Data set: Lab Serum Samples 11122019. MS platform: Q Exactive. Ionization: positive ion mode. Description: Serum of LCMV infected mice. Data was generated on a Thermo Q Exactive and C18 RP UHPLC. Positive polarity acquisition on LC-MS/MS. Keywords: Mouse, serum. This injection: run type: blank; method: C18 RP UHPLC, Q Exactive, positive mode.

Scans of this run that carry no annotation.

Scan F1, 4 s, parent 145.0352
62.9298; 22 / 78.9976; 31 / 84.9603; 186 / 97.0078; 99 / 99.0445; 36 / 102.9706; 22 / 104.0090; 35 / 121.9664; 128 / 122.0194; 999 / 145.0351; 26

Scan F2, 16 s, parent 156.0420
72.9378; 740 / 73.9382; 57 / 74.9382; 150 / 90.9482; 259 / 92.9486; 44 / 108.9585; 41 / 110.0715; 43 / 113.9639; 999 / 114.9657; 83 / 115.9642; 412 / 131.9743; 476 / 132.9766; 40 / 133.9747; 121 / 156.0421; 136

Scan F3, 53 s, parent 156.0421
72.9378; 749 / 73.9383; 52 / 74.0971; 22 / 74.9383; 50 / 90.9482; 241 / 92.9487; 26 / 108.9586; 48 / 113.9640; 999 / 114.9670; 72 / 115.9642; 150 / 131.9743; 431 / 132.9770; 41 / 133.9745; 52 / 156.0421; 104

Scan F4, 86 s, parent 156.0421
72.9378; 811 / 73.9382; 63 / 74.0971; 22 / 74.9383; 59 / 90.9482; 280 / 108.9587; 41 / 113.9639; 999 / 114.9660; 73 / 115.9643; 177 / 131.9743; 438 / 132.9768; 52 / 133.9748; 78 / 156.0421; 106

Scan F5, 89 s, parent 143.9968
60.9871; 42 / 62.9298; 36 / 78.9976; 77 / 84.9603; 832 / 97.0080; 250 / 102.0133; 46 / 102.9707; 165 / 104.0091; 23 / 120.0238; 642 / 120.9813; 55 / 121.0273; 36 / 121.9665; 74 / 122.0194; 999 / 125.9860; 23

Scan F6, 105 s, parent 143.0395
60.9584; 47 / 78.9975; 40 / 84.9602; 448 / 97.0080; 225 / 102.0133; 61 / 102.9709; 70 / 113.9640; 37 / 118.9678; 41 / 120.0238; 999

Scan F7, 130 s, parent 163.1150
61.0110; 78 / 72.9377; 185 / 79.0217; 83 / 82.0144; 150 / 90.9481; 91 / 100.0247; 999 / 113.9640; 435 / 118.0354; 360 / 121.9575; 81 / 123.0408; 73 / 131.9745; 111 / 139.9823; 179 / 140.9723; 108 / 163.1116; 135

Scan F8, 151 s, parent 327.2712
69.0710; 57 / 77.0059; 246 / 83.9529; 55 / 95.0164; 999 / 113.0268; 68 / 161.0869; 53 / 167.0173; 61 / 327.2707; 259

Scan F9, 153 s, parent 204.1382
72.9378; 92 / 90.9481; 32 / 113.9640; 999 / 131.9744; 460 / 154.9902; 81 / 189.1150; 24 / 204.1384; 510

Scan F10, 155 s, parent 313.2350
57.0186; 50 / 271.1653; 128 / 313.2350; 999

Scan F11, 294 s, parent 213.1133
56.0543; 40 / 152.0069; 231 / 153.0101; 60 / 195.0117; 124 / 208.8485; 61 / 213.1138; 999

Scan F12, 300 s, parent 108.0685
66.0347; 101 / 67.0425; 124 / 68.0504; 288 / 76.0686; 68 / 80.0503; 142 / 89.9809; 58 / 93.0583; 184 / 108.0687; 999

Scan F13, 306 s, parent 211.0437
57.9909; 22 / 65.0193; 21 / 71.9755; 22 / 119.9575; 30 / 150.0665; 135 / 151.0000; 23 / 151.0111; 122 / 151.0689; 26 / 152.0067; 999 / 168.0768; 280 / 169.0810; 31 / 170.0302; 120 / 194.0169; 29 / 195.0132; 86

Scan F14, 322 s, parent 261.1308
51.2242; 53 / 56.3439; 63 / 61.5731; 60 / 101.8154; 71 / 101.8230; 70 / 177.5022; 80 / 261.1320; 999

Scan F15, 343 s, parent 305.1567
96.0139; 56 / 105.1339; 58 / 170.0295; 467 / 192.0207; 67 / 305.1572; 999

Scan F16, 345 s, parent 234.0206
62.9825; 78 / 87.9775; 620 / 104.0087; 150 / 105.0039; 999 / 147.0144; 57 / 148.0092; 173 / 171.0140; 25 / 208.0286; 29

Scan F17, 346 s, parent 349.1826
53.9266; 19 / 81.9304; 23 / 87.9776; 38 / 243.2417; 28 / 247.8012; 28 / 349.1836; 999

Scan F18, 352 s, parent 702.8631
90.9771; 461 / 158.9641; 543 / 226.9514; 999 / 294.9377; 43 / 362.9261; 152 / 430.9126; 26

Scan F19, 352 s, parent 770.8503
90.9771; 409 / 147.0385; 21 / 158.9641; 535 / 226.9514; 999 / 294.9383; 23 / 362.9261; 173 / 430.9130; 71 / 512.4272; 20 / 520.0365; 21

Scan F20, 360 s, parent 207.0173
115.9642; 999 / 116.9719; 54 / 133.9746; 327 / 156.9905; 40 / 165.1133; 23 / 165.9908; 63 / 184.0014; 107

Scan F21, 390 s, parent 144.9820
62.9298; 183 / 78.9978; 24 / 84.9603; 74 / 97.0080; 94 / 103.9559; 82 / 104.0089; 25 / 120.9651; 50 / 121.9663; 838 / 122.0194; 999 / 144.9822; 26

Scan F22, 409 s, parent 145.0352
62.9299; 38 / 78.9977; 22 / 84.9603; 113 / 97.0080; 100 / 99.0446; 34 / 103.9563; 35 / 104.0092; 29 / 120.0239; 21 / 121.9664; 236 / 122.0194; 999 / 126.9724; 26

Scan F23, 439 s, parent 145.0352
62.9297; 30 / 78.9977; 22 / 84.9603; 160 / 97.0081; 88 / 99.0446; 31 / 102.9707; 28 / 104.0090; 32 / 121.9662; 103 / 122.0195; 999

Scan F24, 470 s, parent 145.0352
84.9603; 122 / 97.0081; 78 / 99.0447; 45 / 103.9565; 29 / 104.0089; 24 / 121.9664; 105 / 122.0195; 999

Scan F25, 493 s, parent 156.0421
72.9378; 768 / 73.9384; 41 / 74.9384; 72 / 90.9482; 257 / 91.9485; 21 / 108.9587; 43 / 113.9640; 999 / 114.9668; 94 / 115.9643; 198 / 131.9743; 473 / 132.9768; 53 / 133.9748; 61 / 156.0419; 142

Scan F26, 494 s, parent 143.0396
60.9584; 25 / 60.9872; 30 / 78.9977; 70 / 84.9603; 434 / 97.0081; 220 / 102.0135; 72 / 102.9707; 67 / 113.9639; 26 / 118.9678; 45 / 120.0238; 999 / 120.9811; 27

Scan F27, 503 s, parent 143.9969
60.9872; 36 / 78.9976; 74 / 84.9603; 899 / 97.0080; 244 / 99.0446; 39 / 102.0133; 37 / 102.9707; 146 / 104.0091; 35 / 120.0238; 704 / 120.9652; 43 / 120.9808; 48 / 121.0274; 37 / 121.9666; 122 / 122.0195; 999

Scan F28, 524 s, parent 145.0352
62.9297; 21 / 78.9977; 33 / 84.9602; 160 / 97.0079; 104 / 99.0447; 24 / 102.9710; 20 / 104.0091; 28 / 120.0239; 25 / 121.9666; 67 / 122.0194; 999 / 123.0227; 21

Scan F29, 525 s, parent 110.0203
68.9435; 82 / 72.9377; 124 / 73.9374; 51 / 77.9995; 95 / 87.0045; 999 / 88.0049; 109 / 90.9483; 78 / 96.0098; 149 / 102.8484; 52

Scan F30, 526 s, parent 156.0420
72.9378; 737 / 73.9381; 57 / 74.0970; 35 / 74.9383; 47 / 90.9482; 272 / 108.9585; 35 / 113.9639; 999 / 114.9660; 90 / 115.9643; 181 / 130.0628; 21 / 131.9743; 428 / 132.9756; 51 / 133.9746; 61 / 156.0419; 134

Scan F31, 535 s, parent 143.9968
56.9656; 28 / 60.9873; 37 / 78.9979; 75 / 84.9603; 889 / 97.0081; 225 / 99.0446; 27 / 102.0135; 42 / 102.9706; 173 / 104.0528; 22 / 120.0238; 657 / 120.9812; 50 / 121.0275; 36 / 121.9669; 66 / 122.0195; 999

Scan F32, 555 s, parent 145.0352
62.9298; 22 / 78.9977; 22 / 84.9603; 168 / 97.0081; 101 / 99.0447; 23 / 102.9705; 31 / 104.0092; 21 / 121.9661; 58 / 122.0194; 999

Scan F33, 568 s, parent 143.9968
56.9655; 22 / 60.9584; 43 / 60.9872; 46 / 78.9976; 76 / 84.9603; 914 / 97.0080; 256 / 102.0133; 51 / 102.9706; 153 / 120.0238; 636 / 120.9653; 29 / 120.9813; 36 / 121.9664; 77 / 122.0194; 999

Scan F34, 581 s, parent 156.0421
56.9655; 25 / 72.9378; 817 / 73.9382; 55 / 74.0970; 34 / 74.9383; 75 / 90.9482; 251 / 108.9586; 52 / 113.9640; 999 / 114.9664; 87 / 115.9643; 186 / 131.9743; 491 / 132.9763; 34 / 133.9749; 66 / 156.0421; 192

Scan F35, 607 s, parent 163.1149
61.0112; 78 / 82.0143; 161 / 93.0374; 91 / 100.0248; 999 / 113.9641; 178 / 118.0353; 441 / 131.9742; 100 / 139.9821; 227 / 140.0302; 149 / 141.0243; 73

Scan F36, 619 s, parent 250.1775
57.0709; 57 / 65.9750; 48 / 138.8886; 59 / 163.9585; 56 / 186.9283; 145 / 215.1397; 55 / 229.0003; 60 / 250.1775; 999

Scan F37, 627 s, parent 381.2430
76.0044; 43 / 88.1031; 56 / 381.2429; 999

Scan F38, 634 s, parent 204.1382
72.9377; 91 / 90.9481; 30 / 113.9639; 999 / 131.9743; 457 / 154.9901; 91 / 204.1383; 304

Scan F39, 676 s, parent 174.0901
72.9420; 63 / 87.0196; 191 / 92.0373; 93 / 111.0459; 68 / 117.1478; 67 / 133.0631; 311 / 151.9407; 109 / 174.0900; 999

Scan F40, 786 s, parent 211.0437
82.0275; 31 / 83.0224; 22 / 119.9580; 53 / 137.9684; 23 / 150.0665; 119 / 151.0114; 144 / 151.0704; 35 / 152.0066; 999 / 168.0768; 307 / 169.0816; 38 / 170.0299; 159 / 171.8745; 25 / 194.0173; 52 / 195.0131; 115

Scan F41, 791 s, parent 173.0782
73.0598; 59 / 130.0611; 459 / 131.8517; 65 / 133.0637; 79 / 173.0788; 999

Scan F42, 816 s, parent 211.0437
119.9349; 33 / 137.9687; 36 / 150.0663; 61 / 151.0115; 135 / 152.0065; 999 / 168.0765; 292 / 169.0797; 73 / 170.0301; 333 / 194.0161; 47 / 195.0127; 103

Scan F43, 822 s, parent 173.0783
71.9489; 37 / 78.9177; 38 / 87.0194; 92 / 87.9775; 46 / 92.0374; 78 / 130.0612; 295 / 131.0650; 51 / 132.0555; 57 / 133.0634; 159 / 142.9691; 41 / 155.1811; 46 / 173.0787; 999

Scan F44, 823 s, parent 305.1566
52.0814; 34 / 166.8927; 37 / 170.0301; 303 / 305.1574; 999

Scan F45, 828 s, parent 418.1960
53.9887; 52 / 67.9098; 52 / 105.0038; 68 / 296.1496; 99 / 334.9975; 70 / 359.1574; 72 / 376.1852; 137 / 418.1969; 999

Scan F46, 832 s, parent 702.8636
90.9772; 431 / 158.9640; 567 / 226.9514; 999 / 227.9549; 28 / 294.9392; 40 / 362.9254; 146 / 430.9142; 31

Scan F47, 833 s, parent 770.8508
90.9772; 445 / 98.0500; 31 / 106.0385; 32 / 158.9643; 565 / 226.9516; 999 / 239.1269; 31 / 362.9249; 161 / 430.9142; 85 / 524.4142; 36

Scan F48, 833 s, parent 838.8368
83.9235; 39 / 90.9771; 368 / 158.9640; 472 / 226.9516; 999 / 226.9734; 79 / 258.0725; 38 / 294.9409; 41 / 362.9258; 167 / 366.1174; 41 / 430.9140; 117 / 682.1739; 38

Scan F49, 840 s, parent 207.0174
115.9642; 999 / 116.9719; 55 / 133.9746; 317 / 156.9905; 37 / 165.1134; 21 / 165.9908; 60 / 184.0014; 105

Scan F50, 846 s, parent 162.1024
71.9300; 21 / 71.9409; 31 / 72.9378; 367 / 90.9482; 132 / 100.0247; 80 / 108.9585; 21 / 112.9670; 51 / 113.9639; 999 / 118.0352; 26 / 121.9573; 29 / 131.9743; 401 / 133.9536; 24 / 154.9901; 23

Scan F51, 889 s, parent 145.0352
62.9298; 56 / 84.9603; 108 / 85.9460; 24 / 97.0080; 100 / 99.0447; 26 / 103.9563; 29 / 104.0089; 34 / 121.9664; 259 / 122.0194; 999

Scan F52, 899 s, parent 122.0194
50.9950; 28 / 79.0184; 46 / 82.0143; 33 / 84.9603; 81 / 97.0081; 221 / 100.0247; 94 / 118.0351; 50 / 120.0234; 46 / 122.0194; 999

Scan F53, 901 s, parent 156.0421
72.9378; 792 / 73.9383; 60 / 74.9384; 69 / 90.9482; 277 / 91.9487; 21 / 92.9485; 20 / 108.9586; 45 / 113.9640; 999 / 114.9660; 89 / 115.9643; 213 / 131.9743; 452 / 132.9769; 48 / 133.9747; 72 / 156.0421; 88

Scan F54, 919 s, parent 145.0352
62.9298; 21 / 78.9977; 26 / 84.9603; 130 / 97.0080; 83 / 99.0444; 25 / 102.9708; 34 / 104.0090; 31 / 121.9664; 103 / 122.0195; 999 / 123.0230; 25
